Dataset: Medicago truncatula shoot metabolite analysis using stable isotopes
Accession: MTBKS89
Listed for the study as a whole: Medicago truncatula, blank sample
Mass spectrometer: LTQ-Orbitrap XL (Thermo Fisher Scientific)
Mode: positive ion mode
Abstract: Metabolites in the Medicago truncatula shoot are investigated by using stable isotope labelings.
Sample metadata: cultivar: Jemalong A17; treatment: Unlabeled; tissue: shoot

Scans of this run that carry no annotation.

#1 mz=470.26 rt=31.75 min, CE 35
strong (>30%): 249.03 303.25 304.01 327.13 345.09 362.92
medium (5-30%): 204.79 231.04 309.16 362.20

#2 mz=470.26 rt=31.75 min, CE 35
strong (>30%): 249.32 303.95 304.89 328.19 345.03 346.13 362.76 363.92
medium (5-30%): 250.15 327.16

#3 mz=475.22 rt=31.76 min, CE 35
strong (>30%): 287.17 417.28
medium (5-30%): 213.08 214.06 343.20 373.27 387.28

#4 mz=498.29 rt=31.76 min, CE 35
strong (>30%): 292.11 303.91 309.95
medium (5-30%): 219.03 247.98 249.00 286.12 294.81 303.15 410.22

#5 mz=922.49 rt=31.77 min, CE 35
strong (>30%): 398.58 459.42 656.92 742.50 760.49 790.12 814.97 878.31 886.22
medium (5-30%): 817.44

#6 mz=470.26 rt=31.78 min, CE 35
strong (>30%): 230.98 248.99 304.00 327.08 345.04 362.82
medium (5-30%): 248.04 303.28 309.30 362.03

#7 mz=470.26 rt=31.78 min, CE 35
strong (>30%): 248.88 250.07 303.75 304.92 328.20 345.40 346.15 363.01 363.89
medium (5-30%): 231.08

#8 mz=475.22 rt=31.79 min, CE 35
strong (>30%): 287.16 417.26
medium (5-30%): 213.09 214.04 343.15 373.33 387.22

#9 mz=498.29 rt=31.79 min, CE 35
strong (>30%): 292.09 303.77 310.06
medium (5-30%): 219.19 237.01 248.03 249.04 286.09 309.03 410.22

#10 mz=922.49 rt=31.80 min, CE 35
strong (>30%): 433.49 566.04 678.39 791.44 819.97 821.40 825.92 849.52 878.58 904.29

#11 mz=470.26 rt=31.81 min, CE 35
strong (>30%): 231.01 249.12 303.26 304.04 327.04 345.00 362.75
medium (5-30%): 204.93 248.07 309.22

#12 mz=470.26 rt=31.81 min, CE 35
strong (>30%): 248.94 249.91 304.03 305.02 328.10 345.10 346.05 363.94
medium (5-30%): 231.03 363.03

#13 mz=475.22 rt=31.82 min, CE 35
strong (>30%): 287.16 417.27
medium (5-30%): 213.08 214.09 343.15 373.27 387.23

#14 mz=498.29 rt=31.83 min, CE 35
strong (>30%): 292.12 304.03 310.20
medium (5-30%): 247.94 249.09 285.94 303.29 309.23 395.20 410.23

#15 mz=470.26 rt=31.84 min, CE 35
strong (>30%): 230.94 249.03 303.29 304.06 327.05 345.06 362.91
medium (5-30%): 204.90 248.09 362.30

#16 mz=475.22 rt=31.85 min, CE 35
strong (>30%): 287.14 417.29
medium (5-30%): 213.14 214.15 343.14 373.30 387.27

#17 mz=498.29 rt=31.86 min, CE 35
strong (>30%): 247.83 292.11 303.48 304.16 310.14 396.29 410.27 479.60 481.27
medium (5-30%): 249.13

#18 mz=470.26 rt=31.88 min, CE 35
strong (>30%): 231.05 249.07 303.30 304.00 327.11 345.02 362.84
medium (5-30%): 204.99 248.23 309.24

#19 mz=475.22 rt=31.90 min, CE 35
strong (>30%): 287.12 417.27
medium (5-30%): 213.33 214.19 343.20 373.38 387.23 457.40
weak (<5%): 401.21

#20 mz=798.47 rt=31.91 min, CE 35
strong (>30%): 502.98 520.45 559.66 567.15 603.18 781.70
medium (5-30%): 534.84 728.05 762.99 765.86

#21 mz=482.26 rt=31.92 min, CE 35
strong (>30%): 446.88 464.21 464.86
medium (5-30%): 216.91 231.06 248.99 376.92 428.90
weak (<5%): 358.68

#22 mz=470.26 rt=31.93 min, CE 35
strong (>30%): 231.11 249.06 303.13 303.97 327.11 345.03 362.89
medium (5-30%): 204.78 247.98 309.08

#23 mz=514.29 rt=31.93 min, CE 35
strong (>30%): 248.97 440.98 496.80
medium (5-30%): 231.00 303.18 320.87 469.29 495.26 496.12
weak (<5%): 317.08

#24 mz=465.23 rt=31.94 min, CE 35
strong (>30%): 447.00
medium (5-30%): 171.15 231.03 249.05 383.34 403.54 404.98 419.21 421.31
weak (<5%): 447.86

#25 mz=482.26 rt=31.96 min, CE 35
strong (>30%): 446.87 464.29 464.93
medium (5-30%): 216.94 231.22 249.01 359.08 376.80 429.03 446.12

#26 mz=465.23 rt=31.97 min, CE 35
strong (>30%): 446.89
medium (5-30%): 171.12 231.10 383.33 402.13 419.45
weak (<5%): 248.84 379.15 428.93

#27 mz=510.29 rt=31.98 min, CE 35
strong (>30%): 216.83 231.13 248.95 359.23 446.97 466.21
medium (5-30%): 341.17 358.59 464.55 465.33

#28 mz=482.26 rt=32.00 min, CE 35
strong (>30%): 446.93 464.82
medium (5-30%): 216.98 376.86 428.87 446.28
weak (<5%): 231.05 249.00 359.16

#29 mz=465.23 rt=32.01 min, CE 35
strong (>30%): 446.56 447.25
medium (5-30%): 171.16 216.92 383.24 419.19
weak (<5%): 172.16 335.19 377.43 429.15

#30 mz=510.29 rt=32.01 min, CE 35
strong (>30%): 216.87 230.99 248.92 359.16 446.99 465.10 466.18
medium (5-30%): 199.15 341.06 376.87

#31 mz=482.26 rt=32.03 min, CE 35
strong (>30%): 446.87 464.79
medium (5-30%): 217.13 359.14 376.92 428.78 463.61
weak (<5%): 231.02

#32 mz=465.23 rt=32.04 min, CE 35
strong (>30%): 446.77 447.37
medium (5-30%): 171.19 231.07 383.21 419.26 423.34
weak (<5%): 428.61 429.41

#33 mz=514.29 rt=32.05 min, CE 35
strong (>30%): 249.00 440.96 496.85
medium (5-30%): 231.12 303.06 451.24 469.44 495.95
weak (<5%): 320.83 335.05

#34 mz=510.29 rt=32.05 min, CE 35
strong (>30%): 216.83 231.06 249.14 359.03 446.85 465.48 466.28
medium (5-30%): 199.21 428.85 464.66

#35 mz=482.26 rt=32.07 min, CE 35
strong (>30%): 446.86 464.79
medium (5-30%): 216.97 231.01 359.11 376.96 429.05 446.09 463.28 464.11

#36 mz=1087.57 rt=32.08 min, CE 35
strong (>30%): 641.12 662.95 838.71 899.82 947.88 985.05 1040.54 1043.62 1051.58 1055.36

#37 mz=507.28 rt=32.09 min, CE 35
strong (>30%): 215.98 231.03
medium (5-30%): 185.96 201.11 259.11 273.21 287.19 345.30 361.43 403.23

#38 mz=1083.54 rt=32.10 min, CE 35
strong (>30%): 385.27 660.55 761.70 909.83 919.23 920.65 934.84 1020.46 1039.66 1065.27

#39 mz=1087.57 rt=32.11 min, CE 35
strong (>30%): 423.46 581.33 941.07
medium (5-30%): 405.43 599.08 669.38 760.09 760.96 939.23 940.28

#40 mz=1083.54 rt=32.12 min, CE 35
strong (>30%): 345.19 726.85 761.84 827.12 920.56 921.60 997.61 1064.63 1065.26
medium (5-30%): 811.50

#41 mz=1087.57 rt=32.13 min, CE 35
strong (>30%): 586.99 600.72 831.56 840.59 926.54 984.82 1003.32 1025.84 1042.05 1087.51

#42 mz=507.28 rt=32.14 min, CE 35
strong (>30%): 215.97 231.08
medium (5-30%): 186.01 201.07 273.56 287.19 345.23 361.24 403.17 489.27

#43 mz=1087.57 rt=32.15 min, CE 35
strong (>30%): 423.47 581.33 941.10
medium (5-30%): 405.40 599.20 669.29 760.31 761.02 763.04 940.40

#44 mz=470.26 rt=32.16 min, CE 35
strong (>30%): 204.86 231.12 249.03 303.26 304.07 345.16 361.13 363.03 379.13 425.35

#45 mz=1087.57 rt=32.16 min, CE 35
strong (>30%): 733.61 926.52 943.35 966.14 971.39 990.63 1070.56 1071.60
medium (5-30%): 710.28 756.05

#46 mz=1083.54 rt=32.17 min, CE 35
strong (>30%): 414.26 508.53 687.83 907.70 920.99 921.71 997.76 1018.48 1035.38
medium (5-30%): 1023.11

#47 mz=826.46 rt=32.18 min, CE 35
strong (>30%): 533.31 628.40 782.41 808.47 809.22
medium (5-30%): 279.58 408.29 532.29 608.92 796.56

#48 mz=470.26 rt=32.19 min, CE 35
strong (>30%): 205.00 231.17 249.13 303.18 345.07 362.78 379.20
medium (5-30%): 361.10 396.62 452.42

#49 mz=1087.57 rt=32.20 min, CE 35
strong (>30%): 778.51 792.83 831.07 924.71 997.26 1002.43 1011.56 1027.41 1041.49 1043.42

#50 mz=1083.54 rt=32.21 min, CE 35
strong (>30%): 409.46 571.19 775.33 817.53 833.86 937.35 951.50 998.99
medium (5-30%): 847.60 992.50

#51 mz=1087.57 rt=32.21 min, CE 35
strong (>30%): 777.55 926.14 980.16 1025.13 1070.49
medium (5-30%): 911.80 1019.88 1026.72 1049.24 1067.20

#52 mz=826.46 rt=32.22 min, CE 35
strong (>30%): 263.39 320.24 571.46 628.65 650.10 655.26 782.38 805.18 808.03 808.70

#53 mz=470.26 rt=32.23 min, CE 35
strong (>30%): 204.91 231.11 248.98 303.14 345.15 361.12 362.85 379.04
medium (5-30%): 327.13 396.80

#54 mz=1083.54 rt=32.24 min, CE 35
strong (>30%): 409.35 775.43 920.93 937.40 998.57
medium (5-30%): 506.96 758.60 759.45 943.02 1046.25

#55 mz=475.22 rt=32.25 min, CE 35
strong (>30%): 417.27
medium (5-30%): 287.06 343.28 387.20 401.37
weak (<5%): 212.98

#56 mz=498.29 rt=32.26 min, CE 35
strong (>30%): 199.90 303.90 410.11
medium (5-30%): 150.03 168.96 231.23 303.08 435.34 466.04 479.55

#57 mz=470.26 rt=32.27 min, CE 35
strong (>30%): 204.91 231.05 248.93 303.17 345.07 362.93
medium (5-30%): 204.25 361.13 379.27 396.99

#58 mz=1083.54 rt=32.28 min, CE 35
strong (>30%): 659.38 861.13 937.19 998.87 1051.75
medium (5-30%): 726.33 907.64 920.18 943.49 953.76

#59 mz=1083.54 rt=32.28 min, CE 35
strong (>30%): 398.24 507.38 519.18 525.32 742.30 776.22 801.72 934.29 938.39 1039.60

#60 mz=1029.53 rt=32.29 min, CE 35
strong (>30%): 481.43 762.65 866.34 882.41 1011.12
medium (5-30%): 685.42 867.63 878.44 941.41 944.43

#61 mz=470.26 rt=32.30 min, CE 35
strong (>30%): 363.92 425.22 426.26 453.36
medium (5-30%): 335.44 337.36 345.99 362.74 398.32 427.45

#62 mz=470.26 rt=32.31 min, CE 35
strong (>30%): 204.97 231.09 249.06 303.06 345.16 362.82 379.16
medium (5-30%): 361.13 396.94 425.12

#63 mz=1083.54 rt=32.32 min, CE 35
strong (>30%): 629.41 756.33 757.20 775.44 857.27 920.54 980.23 991.90 1023.49 1036.35

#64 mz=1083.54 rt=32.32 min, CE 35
strong (>30%): 672.03 776.07 814.29 922.50 998.25 999.39 1065.24
medium (5-30%): 765.40 1004.59 1028.24

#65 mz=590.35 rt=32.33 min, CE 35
strong (>30%): 271.42 289.34 307.18
medium (5-30%): 187.23 519.35 527.23 536.95 555.06 572.33 581.36

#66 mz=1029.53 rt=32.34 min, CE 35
strong (>30%): 832.70 855.65 865.44 934.28 944.81 965.73 969.62 983.12 985.40 1011.52

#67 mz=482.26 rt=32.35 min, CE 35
strong (>30%): 447.02 464.79
medium (5-30%): 217.08 359.14 428.97 446.30 463.95
weak (<5%): 231.02 376.82

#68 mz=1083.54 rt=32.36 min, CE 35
strong (>30%): 507.33 629.45 801.79 803.54 880.39 907.62 921.57 1012.20 1039.55
medium (5-30%): 937.52

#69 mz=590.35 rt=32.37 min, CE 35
strong (>30%): 271.41 289.22 307.23 571.95
medium (5-30%): 231.16 388.14 503.27 537.32 546.24 573.05

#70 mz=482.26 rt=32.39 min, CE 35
strong (>30%): 446.97 464.77
medium (5-30%): 217.12 359.04 428.98 446.24 463.85

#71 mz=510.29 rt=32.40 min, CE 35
strong (>30%): 216.85 231.06 248.97 359.10 429.11 446.45 465.01 466.16
medium (5-30%): 199.17 447.11

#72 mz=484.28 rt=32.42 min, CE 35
strong (>30%): 248.97 282.16 465.83
medium (5-30%): 230.99 248.34 284.06 304.71 392.79 448.14 464.89

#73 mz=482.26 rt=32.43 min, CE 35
strong (>30%): 446.93 464.27 464.96
medium (5-30%): 217.03 230.81 243.44 429.07 446.02 450.30 463.46

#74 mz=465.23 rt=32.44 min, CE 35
strong (>30%): 171.24 419.05 421.13 446.59 447.20
medium (5-30%): 172.14 379.25 383.35 428.96 448.18

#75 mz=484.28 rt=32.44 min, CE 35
strong (>30%): 248.97 282.16
medium (5-30%): 231.01 249.96 283.16 284.17 304.70 392.60
weak (<5%): 231.90

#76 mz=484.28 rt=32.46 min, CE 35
strong (>30%): 248.94 282.08
medium (5-30%): 230.98 284.18 304.83

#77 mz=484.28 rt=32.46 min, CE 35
strong (>30%): 248.95 249.95 282.07
medium (5-30%): 230.98 232.03 283.07 284.18 285.13 304.84 305.75

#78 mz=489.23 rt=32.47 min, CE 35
strong (>30%): 287.10 431.25
medium (5-30%): 357.16 401.23
weak (<5%): 387.41

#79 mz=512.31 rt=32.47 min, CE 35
strong (>30%): 310.07
medium (5-30%): 249.00 309.36 424.18

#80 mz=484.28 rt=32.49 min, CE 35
strong (>30%): 248.92 282.12
medium (5-30%): 230.96 284.13 304.81

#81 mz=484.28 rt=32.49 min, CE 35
strong (>30%): 249.05 282.15
medium (5-30%): 231.03 248.37 284.07 304.85 392.83

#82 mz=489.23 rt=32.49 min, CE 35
strong (>30%): 287.13 431.27
medium (5-30%): 357.20 401.31
weak (<5%): 387.30

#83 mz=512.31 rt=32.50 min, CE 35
strong (>30%): 310.03
medium (5-30%): 249.07 424.12

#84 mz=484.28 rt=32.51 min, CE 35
strong (>30%): 248.93 282.18
medium (5-30%): 231.02 284.13 304.92 392.50

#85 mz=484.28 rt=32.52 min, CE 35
strong (>30%): 248.94 282.04
medium (5-30%): 230.94 249.98 283.11 284.15 285.22 304.84 305.82
weak (<5%): 392.65

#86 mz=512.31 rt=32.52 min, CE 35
strong (>30%): 310.05
medium (5-30%): 248.95 424.15

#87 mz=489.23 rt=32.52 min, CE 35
strong (>30%): 287.17 431.28
medium (5-30%): 357.23 401.32
weak (<5%): 387.27

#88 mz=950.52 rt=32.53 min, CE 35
strong (>30%): 289.37 645.68 775.07 792.53 890.66 906.38
medium (5-30%): 303.44 637.49 665.45 802.50

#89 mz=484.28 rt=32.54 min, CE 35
strong (>30%): 249.04 282.07
medium (5-30%): 230.97 248.40 284.14 304.74
weak (<5%): 392.73

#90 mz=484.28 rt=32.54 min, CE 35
strong (>30%): 248.92
medium (5-30%): 230.97 250.03 282.03 283.15 284.17 304.80

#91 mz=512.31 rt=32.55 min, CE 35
strong (>30%): 309.99
medium (5-30%): 249.14 424.25

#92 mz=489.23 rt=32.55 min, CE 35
strong (>30%): 287.13 431.29
medium (5-30%): 357.27 401.23
weak (<5%): 387.26

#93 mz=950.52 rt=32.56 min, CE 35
strong (>30%): 409.57 631.56 801.36 906.69
medium (5-30%): 415.57 571.61 718.91 822.12

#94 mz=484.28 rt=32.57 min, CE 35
strong (>30%): 248.93 282.05
medium (5-30%): 231.04 284.11 304.74

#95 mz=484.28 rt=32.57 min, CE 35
strong (>30%): 249.01 249.97 282.18 283.15
medium (5-30%): 230.98 232.14 248.34 284.15 285.17 304.75

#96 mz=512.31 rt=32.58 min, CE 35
strong (>30%): 310.04
medium (5-30%): 249.10 424.19

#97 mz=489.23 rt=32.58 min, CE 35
strong (>30%): 287.19 431.31
medium (5-30%): 357.29 387.30 401.23

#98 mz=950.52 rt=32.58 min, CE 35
strong (>30%): 444.63 517.04 671.55 780.43 802.79 804.68 905.58 931.84
medium (5-30%): 906.46

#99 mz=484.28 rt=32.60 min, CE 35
strong (>30%): 248.90
medium (5-30%): 230.93 282.07 284.10 304.81
weak (<5%): 266.65

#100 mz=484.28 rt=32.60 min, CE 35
strong (>30%): 248.96 249.95 282.08
medium (5-30%): 230.97 232.06 283.03 284.12 285.17 304.81 305.83

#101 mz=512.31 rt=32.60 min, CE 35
strong (>30%): 310.11
medium (5-30%): 248.99 424.22

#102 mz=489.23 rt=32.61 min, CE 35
strong (>30%): 287.14 431.29
medium (5-30%): 357.21 387.36 401.26

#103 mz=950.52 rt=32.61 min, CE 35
strong (>30%): 284.11 361.10 425.46 639.28 775.47 788.63 794.57 915.40 932.49
medium (5-30%): 679.57

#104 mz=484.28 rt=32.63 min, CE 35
strong (>30%): 249.03 282.08
medium (5-30%): 231.04 248.40 284.19 304.92
weak (<5%): 266.71 392.61

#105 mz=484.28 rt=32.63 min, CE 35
strong (>30%): 248.94 250.03 282.09
medium (5-30%): 230.95 231.99 283.10 284.08 304.77
weak (<5%): 266.26

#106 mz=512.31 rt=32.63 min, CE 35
strong (>30%): 310.20
medium (5-30%): 249.07 309.45 424.21

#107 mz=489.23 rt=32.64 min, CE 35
strong (>30%): 287.11 431.27
medium (5-30%): 357.19 401.24
weak (<5%): 387.39

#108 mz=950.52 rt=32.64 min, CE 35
strong (>30%): 457.29 528.51 542.54 678.23 730.62 862.48 865.28 905.47 931.02 932.86

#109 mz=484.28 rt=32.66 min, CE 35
strong (>30%): 248.92 282.14
medium (5-30%): 231.03 284.16 304.68
weak (<5%): 392.65

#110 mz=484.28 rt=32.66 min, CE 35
strong (>30%): 248.96 282.12
medium (5-30%): 231.03 249.98 284.12 304.74

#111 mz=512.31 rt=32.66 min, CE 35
strong (>30%): 310.12
medium (5-30%): 249.03 309.20 424.23

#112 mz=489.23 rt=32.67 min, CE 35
strong (>30%): 287.16 431.25
medium (5-30%): 357.20 401.27
weak (<5%): 387.27

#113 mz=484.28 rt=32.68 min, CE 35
strong (>30%): 248.99 250.00 251.10 282.17 283.25 284.11
medium (5-30%): 231.00 232.01 233.04 285.09

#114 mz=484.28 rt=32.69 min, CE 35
strong (>30%): 248.98 282.07
medium (5-30%): 231.16 247.84 284.07 304.90
weak (<5%): 392.61

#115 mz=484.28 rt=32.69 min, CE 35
strong (>30%): 249.01 250.08 282.16 283.14
medium (5-30%): 230.95 232.03 248.33 284.13 285.12 467.24

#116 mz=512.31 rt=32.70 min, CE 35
strong (>30%): 310.18
medium (5-30%): 249.08 309.22 424.25

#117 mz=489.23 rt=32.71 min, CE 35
strong (>30%): 287.12 431.31
medium (5-30%): 357.16 387.26 401.19

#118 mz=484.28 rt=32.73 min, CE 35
strong (>30%): 248.94
medium (5-30%): 230.94 282.07 284.11 304.78
